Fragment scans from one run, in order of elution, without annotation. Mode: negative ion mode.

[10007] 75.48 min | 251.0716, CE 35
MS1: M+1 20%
Major (> 10 %): 160.7960 / 179.0716 / 183.1506 / 207.1533 / 208.0070 / 209.2004 / 214.8273 / 222.1341 / 223.2363 / 224.1237 / 233.0667. Minor (≤ 10 %): 151.1437 / 163.1586 / 165.0276 / 179.9778 / 181.0815 / 205.9982 / 215.7641 / 235.1234.

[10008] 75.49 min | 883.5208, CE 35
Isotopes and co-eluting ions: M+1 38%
Major (> 10 %): 329.3339 / 465.2955 / 553.3686 / 571.3616 / 627.3135 / 721.5018. Minor (≤ 10 %): 391.4271 / 483.2265.

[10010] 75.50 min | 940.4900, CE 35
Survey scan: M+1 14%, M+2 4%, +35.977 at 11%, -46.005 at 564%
Major (> 10 %): 311.2989 / 329.3185 / 465.2922 / 600.5531 / 609.3434 / 627.5864 / 628.4473 / 760.8073 / 777.3719 / 794.4150 / 852.6862 / 894.4799 / 910.6873 / 921.4667.

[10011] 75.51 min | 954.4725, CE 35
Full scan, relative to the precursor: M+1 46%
Major (> 10 %): 311.2180 / 804.1360 / 894.6298 / 895.3341 / 922.4244 / 939.0340.

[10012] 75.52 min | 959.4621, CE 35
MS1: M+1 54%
Major (> 10 %): 891.5677 / 913.4658.

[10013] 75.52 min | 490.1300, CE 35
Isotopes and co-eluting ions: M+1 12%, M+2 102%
Major (> 10 %): 454.2722.

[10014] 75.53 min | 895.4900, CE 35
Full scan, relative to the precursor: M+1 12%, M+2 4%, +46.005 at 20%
Major (> 10 %): 584.2259 / 742.6253 / 743.6032 / 744.5388 / 745.6119 / 791.5768 / 792.4622 / 793.5191 / 794.5543 / 795.5317. Minor (≤ 10 %): 554.3394 / 567.1726 / 583.3608 / 585.4192 / 586.4767 / 628.5274 / 642.7452 / 653.2466 / 654.3691 / 680.8510 / 682.0843 / 726.8480 / 777.4714 / 835.2568 / 852.5602.

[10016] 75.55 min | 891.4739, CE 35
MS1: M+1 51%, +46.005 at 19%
Major (> 10 %): 563.4532 / 583.4283 / 679.5662 / 741.4688 / 791.4899. Minor (≤ 10 %): 457.2787 / 651.5284 / 765.5336 / 849.6061.

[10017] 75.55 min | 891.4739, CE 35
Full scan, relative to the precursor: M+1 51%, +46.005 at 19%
Major (> 10 %): 563.5583 / 583.4919 / 584.5078 / 741.4580 / 742.5665 / 791.4947 / 792.5169 / 849.4832. Minor (≤ 10 %): 457.5212 / 651.5164 / 679.4612 / 697.5002 / 759.4478 / 765.5734 / 850.4107.

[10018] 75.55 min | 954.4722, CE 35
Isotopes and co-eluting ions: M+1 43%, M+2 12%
Major (> 10 %): 499.7164 / 667.0817 / 804.8755 / 855.0132 / 855.7011 / 892.8069 / 893.8735 / 894.5007 / 926.5571 / 935.5870. Minor (≤ 10 %): 936.8932.

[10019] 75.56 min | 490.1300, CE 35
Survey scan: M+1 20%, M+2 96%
Major (> 10 %): 454.1899.

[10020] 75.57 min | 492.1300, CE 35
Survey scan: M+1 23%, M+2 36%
Major (> 10 %): 454.2093 / 455.2523 / 456.2301.

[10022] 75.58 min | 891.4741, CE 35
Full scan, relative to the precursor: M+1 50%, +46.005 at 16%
Major (> 10 %): 583.4599 / 741.5605 / 791.6389 / 849.5198. Minor (≤ 10 %): 457.4291 / 563.4969 / 653.4767 / 679.1810 / 697.6170 / 765.6120.

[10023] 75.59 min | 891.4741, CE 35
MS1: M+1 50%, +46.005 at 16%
Major (> 10 %): 583.4696 / 584.5009 / 679.5430 / 741.4505 / 742.4355 / 791.5142 / 792.4813 / 849.4764. Minor (≤ 10 %): 437.3469 / 457.4102 / 563.5482 / 564.4173 / 651.4617 / 697.5131 / 765.4515 / 850.5008.

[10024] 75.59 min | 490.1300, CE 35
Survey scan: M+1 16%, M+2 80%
Major (> 10 %): 454.1778.

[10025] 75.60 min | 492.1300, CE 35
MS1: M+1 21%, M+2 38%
Major (> 10 %): 454.2080 / 455.3560 / 456.2318.

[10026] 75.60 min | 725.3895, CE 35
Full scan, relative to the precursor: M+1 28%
Major (> 10 %): 223.0761 / 240.9431 / 391.3458 / 469.2847 / 553.4332 / 571.4494 / 678.9971. Minor (≤ 10 %): 297.0753 / 315.0387 / 409.4487.

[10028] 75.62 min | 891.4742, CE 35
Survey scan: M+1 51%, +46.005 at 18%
Major (> 10 %): 563.5618 / 583.5001 / 741.4619 / 791.5384. Minor (≤ 10 %): 423.4118 / 457.3890 / 679.3824 / 697.4799 / 765.5140 / 849.6076.

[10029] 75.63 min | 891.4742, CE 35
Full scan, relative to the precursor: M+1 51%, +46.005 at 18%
Major (> 10 %): 457.5557 / 583.4608 / 584.4620 / 741.4630 / 742.4836 / 791.5658 / 792.5541. Minor (≤ 10 %): 563.4904 / 564.4517 / 571.4562 / 651.8185 / 654.4287 / 679.4999 / 759.6237 / 765.5512 / 766.6005 / 849.4514 / 850.4951.

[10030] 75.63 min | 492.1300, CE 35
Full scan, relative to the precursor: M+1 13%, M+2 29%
Major (> 10 %): 454.2182 / 455.4754 / 456.2411.

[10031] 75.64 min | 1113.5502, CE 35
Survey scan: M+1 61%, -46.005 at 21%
Major (> 10 %): 339.3502 / 429.1980 / 601.2955 / 705.2525 / 890.7367 / 944.8092 / 949.6956 / 1013.0410 / 1037.9514 / 1086.3997 / 1095.1680.

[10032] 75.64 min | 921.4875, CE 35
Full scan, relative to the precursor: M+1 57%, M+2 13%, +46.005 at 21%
Major (> 10 %): 352.2543 / 561.6618 / 563.5419 / 582.9979 / 583.6184 / 651.6232 / 741.6207 / 821.5391 / 856.4053 / 879.5386. Minor (≤ 10 %): 437.4420 / 581.5956 / 625.4442 / 733.3510 / 745.4786 / 877.7793 / 903.7253.

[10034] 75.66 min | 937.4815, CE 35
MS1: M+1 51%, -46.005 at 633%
Major (> 10 %): 296.8808 / 481.2169 / 757.4310 / 775.5474 / 781.1258 / 795.4362 / 823.6471 / 863.0482 / 865.4285 / 877.3218 / 878.4960 / 919.4584. Minor (≤ 10 %): 679.2919.

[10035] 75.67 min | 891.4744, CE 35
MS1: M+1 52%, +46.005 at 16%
Major (> 10 %): 583.4277 / 584.4576 / 741.4808 / 742.4625 / 743.5543 / 766.5228 / 791.7527 / 792.5460 / 793.6166 / 850.4996. Minor (≤ 10 %): 457.3082 / 458.3578 / 563.5890 / 564.5585 / 585.5322 / 652.5760 / 680.3374 / 698.6205 / 760.6328.

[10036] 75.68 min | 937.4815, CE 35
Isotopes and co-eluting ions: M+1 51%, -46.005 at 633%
Major (> 10 %): 435.1614 / 437.4562 / 466.5208 / 656.7235 / 661.4893 / 682.6082 / 766.5118 / 776.8505 / 846.0710 / 854.4905 / 895.1010 / 902.4891 / 919.7811.

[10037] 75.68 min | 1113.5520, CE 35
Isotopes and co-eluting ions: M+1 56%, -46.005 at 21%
Major (> 10 %): 417.1500 / 421.1144 / 841.9797 / 860.5541 / 891.8245 / 932.6392 / 1012.8704 / 1025.6447 / 1037.8887 / 1077.7097.

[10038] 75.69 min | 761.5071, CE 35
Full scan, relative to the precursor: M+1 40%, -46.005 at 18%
Major (> 10 %): 375.3295 / 432.4592 / 505.3387 / 639.3124 / 663.2604 / 666.2397 / 672.5689 / 700.6057 / 702.4072 / 716.2009 / 718.9144 / 721.3787 / 746.4317.

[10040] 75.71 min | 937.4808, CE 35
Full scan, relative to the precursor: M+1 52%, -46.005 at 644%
Major (> 10 %): 308.8795 / 431.3063 / 546.4935 / 655.0099 / 673.3978 / 701.6216 / 729.5781 / 748.7396 / 757.4968 / 795.1052 / 827.3733 / 834.0510 / 879.6696 / 891.3137 / 899.1772 / 919.4751.

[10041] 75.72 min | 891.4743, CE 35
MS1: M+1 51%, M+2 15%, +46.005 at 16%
Major (> 10 %): 583.4738 / 584.5429 / 741.4411 / 742.4650 / 743.5219 / 766.5506 / 792.5611 / 793.5898. Minor (≤ 10 %): 458.3914 / 585.4991 / 652.4822 / 680.5213 / 698.1376 / 791.4896 / 850.5346.

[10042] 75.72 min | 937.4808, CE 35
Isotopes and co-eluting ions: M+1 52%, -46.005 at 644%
Major (> 10 %): 327.3849 / 368.2722 / 394.2017 / 585.5183 / 682.3958 / 689.8839 / 791.5602 / 808.3682 / 814.5225 / 839.4859 / 870.7609 / 872.6797 / 876.6251 / 892.0954 / 920.3128.

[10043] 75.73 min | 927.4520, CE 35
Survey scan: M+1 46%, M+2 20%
Major (> 10 %): 283.2143 / 295.0950 / 459.6516 / 485.2189 / 596.4739 / 699.7090 / 719.8779 / 766.5442 / 803.6211 / 829.0038 / 863.0247 / 865.3579 / 869.4340 / 879.1308 / 894.2113 / 908.5817 / 909.3797.

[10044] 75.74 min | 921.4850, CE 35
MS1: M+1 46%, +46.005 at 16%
Major (> 10 %): 741.5438 / 758.8021 / 759.4655 / 795.7817 / 821.5985 / 849.4679. Minor (≤ 10 %): 337.0208 / 505.6516 / 551.3932 / 563.4910 / 607.5876 / 653.3520 / 699.4380 / 705.4099 / 774.3738 / 806.8644 / 832.1090 / 861.3381 / 875.6458 / 885.5654.

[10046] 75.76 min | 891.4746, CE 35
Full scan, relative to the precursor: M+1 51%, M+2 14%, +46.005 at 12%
Major (> 10 %): 564.5612 / 583.4269 / 584.5756 / 585.5330 / 741.7621 / 742.4739 / 743.4876 / 792.5626 / 793.6094. Minor (≤ 10 %): 652.3886 / 680.1248 / 698.4464 / 760.4555 / 765.8998 / 766.7335 / 791.4069 / 850.4579 / 851.6024.

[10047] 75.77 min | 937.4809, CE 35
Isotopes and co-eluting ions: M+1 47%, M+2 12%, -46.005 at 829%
Major (> 10 %): 315.1200 / 345.4215 / 551.7798 / 569.4302 / 581.0239 / 623.2491 / 625.8751 / 670.6052 / 681.2530 / 729.4639 / 760.3878 / 783.7254 / 823.6531 / 865.5613 / 894.5508 / 919.9046.

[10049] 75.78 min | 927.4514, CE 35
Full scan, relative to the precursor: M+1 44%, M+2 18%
Major (> 10 %): 619.0367 / 647.4579 / 689.4855 / 731.5981 / 751.9772 / 767.6913 / 778.7379 / 780.4597 / 870.0648 / 889.7159 / 891.6097 / 908.7151.

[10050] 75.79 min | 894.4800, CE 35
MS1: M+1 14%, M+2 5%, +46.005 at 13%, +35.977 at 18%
Major (> 10 %): 563.3530 / 585.2935 / 623.7548 / 676.1218 / 679.5661 / 742.1610 / 743.4545 / 744.4930 / 766.3602 / 791.5891 / 792.4456 / 793.5673 / 794.6923 / 835.6645 / 844.6019 / 858.6539 / 876.3990 / 879.0052. Minor (≤ 10 %): 286.1044 / 487.3580 / 537.4731 / 584.4985 / 681.6306 / 698.2405 / 699.7137 / 700.5893 / 762.7944 / 832.5966 / 834.4378 / 840.2453 / 851.7738 / 852.5261 / 855.9543.

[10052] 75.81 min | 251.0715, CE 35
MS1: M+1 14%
Major (> 10 %): 160.8979 / 180.9106 / 183.1431 / 195.1575 / 205.9420 / 207.0848 / 208.1696 / 209.1853 / 214.9239 / 222.1210 / 223.0867 / 233.0380. Minor (≤ 10 %): 107.8973 / 167.1003 / 169.1080 / 212.9597 / 216.0653 / 224.2033 / 234.9808 / 235.8881 / 237.0216.

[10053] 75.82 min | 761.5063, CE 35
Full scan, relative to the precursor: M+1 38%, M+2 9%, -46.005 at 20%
Major (> 10 %): 324.2585 / 351.4152 / 353.1021 / 391.1476 / 431.4505 / 441.3871 / 632.4682 / 641.9279 / 643.9706 / 674.1474 / 703.5809 / 712.9111 / 715.2986 / 723.4676 / 725.6453 / 733.3220 / 738.0631. Minor (≤ 10 %): 617.3193 / 686.9839 / 743.2210 / 746.3331.

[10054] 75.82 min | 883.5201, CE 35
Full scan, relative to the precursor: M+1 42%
Major (> 10 %): 329.3506 / 465.3793 / 553.4081 / 627.4092. Minor (≤ 10 %): 391.3642 / 571.3481 / 720.9939 / 721.7705.

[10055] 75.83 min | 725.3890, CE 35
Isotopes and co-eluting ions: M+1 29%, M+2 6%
Major (> 10 %): 223.0629 / 241.0607 / 255.3213 / 307.2432 / 391.2568 / 469.2789 / 553.3768 / 571.5125. Minor (≤ 10 %): 297.0672 / 660.6902.

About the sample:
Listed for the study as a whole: food metagenome, blank sample
MS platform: LTQ-FT (Thermo Fisher Scientific)
Sample: organism: food metagenome; food: Tofu
Data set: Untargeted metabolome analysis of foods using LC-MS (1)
